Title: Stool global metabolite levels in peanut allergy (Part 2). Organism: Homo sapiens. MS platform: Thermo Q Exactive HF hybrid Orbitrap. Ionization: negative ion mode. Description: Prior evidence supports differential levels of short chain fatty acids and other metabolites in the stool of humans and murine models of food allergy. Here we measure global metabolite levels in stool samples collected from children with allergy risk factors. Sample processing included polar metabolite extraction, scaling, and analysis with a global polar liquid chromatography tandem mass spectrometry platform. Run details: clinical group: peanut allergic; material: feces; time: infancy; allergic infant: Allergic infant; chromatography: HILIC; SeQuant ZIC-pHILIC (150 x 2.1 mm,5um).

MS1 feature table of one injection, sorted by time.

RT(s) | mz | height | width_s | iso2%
656 | 244.166 | 6.8e4 | 15 | -
656 | 72.008 | 5.9e4 | 14 | -
656 | 174.008 | 5.8e4 | 11 | -
656 | 96.976 | 4.7e4 | 8 | -
657 | 118.027 | 2.6e5 | 9 | -
657 | 74.024 | 1.3e5 | 15 | -
657 | 381.189 | 1.0e5 | 22 | -
657 | 158.030 | 9.0e4 | 15 | -
657 | 286.104 | 8.8e4 | 29 | -
657 | 302.099 | 5.4e4 | 25 | -
659 | 570.215 | 9.0e4 | 13 | -
659 | 251.077 | 8.7e4 | 14 | -
659 | 203.038 | 5.7e4 | 23 | -
659 | 344.146 | 5.6e4 | 29 | -
660 | 118.074 | 1.6e5 | 15 | -
660 | 280.104 | 7.3e4 | 15 | -
662 | 131.034 | 2.2e5 | 17 | -
662 | 161.082 | 7.1e4 | 17 | -
662 | 292.104 | 5.1e4 | 14 | -
662 | 233.096 | 5.0e4 | 15 | -
662 | 232.967 | 4.8e4 | 12 | -
662 | 375.165 | 4.6e4 | 19 | -
662 | 94.996 | 4.3e4 | 26 | -
663 | 302.136 | 5.6e4 | 20 | -
663 | 248.089 | 5.2e4 | 20 | -
663 | 431.142 | 5.0e4 | 15 | -
663 | 128.535 | 4.7e4 | 6 | -
665 | 202.083 | 3.0e5 | 17 | -
665 | 229.083 | 2.6e5 | 29 | -
665 | 549.205 | 2.1e5 | 17 | -
665 | 189.062 | 1.2e5 | 12 | -
665 | 274.099 | 9.2e4 | 18 | -
665 | 162.076 | 6.6e4 | 12 | -
665 | 251.077 | 5.9e4 | 7 | -
665 | 238.071 | 5.4e4 | 12 | -
665 | 182.057 | 4.3e4 | 16 | -
665 | 158.045 | 4.3e4 | 24 | -
666 | 257.150 | 2.1e5 | 14 | -
666 | 88.024 | 1.7e5 | 7 | -
666 | 161.008 | 8.0e4 | 13 | -
666 | 305.099 | 5.6e4 | 13 | -
666 | 89.008 | 5.4e4 | 12 | -
666 | 262.104 | 5.0e4 | 13 | -
666 | 187.061 | 4.8e4 | 16 | -
666 | 161.081 | 4.5e4 | 13 | -
668 | 246.062 | 3.3e5 | 17 | -
668 | 131.045 | 2.3e5 | 17 | -
668 | 101.060 | 1.6e5 | 16 | -
668 | 283.264 | 8.9e4 | 70 | -
668 | 351.104 | 6.3e4 | 16 | -
668 | 215.067 | 6.3e4 | 23 | -
668 | 103.998 | 6.3e4 | 38 | -
668 | 349.214 | 4.5e4 | 15 | -
668 | 123.061 | 4.5e4 | 8 | -
669 | 121.029 | 2.8e5 | 19 | -
669 | 285.073 | 1.7e5 | 18 | -
669 | 427.147 | 1.6e5 | 17 | -
669 | 264.054 | 1.2e5 | 12 | -
669 | 491.115 | 5.8e4 | 9 | -
669 | 163.024 | 5.7e4 | 15 | -
669 | 380.121 | 5.6e4 | 10 | -
669 | 93.018 | 5.1e4 | 6 | -
669 | 330.131 | 5.0e4 | 9 | -
669 | 526.190 | 4.9e4 | 14 | -
671 | 418.183 | 3.0e5 | 18 | -
671 | 128.536 | 2.9e5 | 12 | -
671 | 197.056 | 1.7e5 | 12 | -
671 | 320.073 | 1.6e5 | 12 | -
671 | 451.121 | 1.5e5 | 11 | -
671 | 537.145 | 1.5e5 | 12 | -
671 | 453.136 | 1.1e5 | 12 | -
671 | 476.153 | 8.5e4 | 9 | -
671 | 126.055 | 6.5e4 | 21 | -
671 | 212.080 | 6.3e4 | 10 | -
671 | 257.226 | 6.3e4 | 10 | -
671 | 191.055 | 6.2e4 | 11 | -
671 | 599.194 | 6.1e4 | 11 | -
671 | 92.020 | 5.9e4 | 57 | -
671 | 129.091 | 5.6e4 | 14 | -
671 | 115.039 | 5.3e4 | 28 | -
671 | 146.030 | 4.7e4 | 12 | -
671 | 262.591 | 4.5e4 | 8 | -
671 | 191.019 | 4.4e4 | 6 | -
671 | 318.077 | 4.4e4 | 8 | -
671 | 297.058 | 4.3e4 | 12 | -
672 | 213.088 | 3.2e5 | 14 | -
672 | 211.072 | 2.9e5 | 12 | 43
672 | 196.028 | 2.4e5 | 14 | -
672 | 113.023 | 1.8e5 | 40 | -
672 | 153.066 | 1.3e5 | 12 | -
672 | 143.034 | 1.1e5 | 19 | -
672 | 227.067 | 1.1e5 | 14 | -
672 | 92.046 | 1.0e5 | 15 | -
672 | 323.098 | 9.1e4 | 18 | -
672 | 584.230 | 9.1e4 | 27 | -
672 | 151.039 | 8.4e4 | 16 | -
672 | 169.098 | 8.4e4 | 14 | -
672 | 275.088 | 8.3e4 | 15 | -
672 | 76.969 | 7.4e4 | 15 | -
672 | 156.545 | 7.0e4 | 21 | -
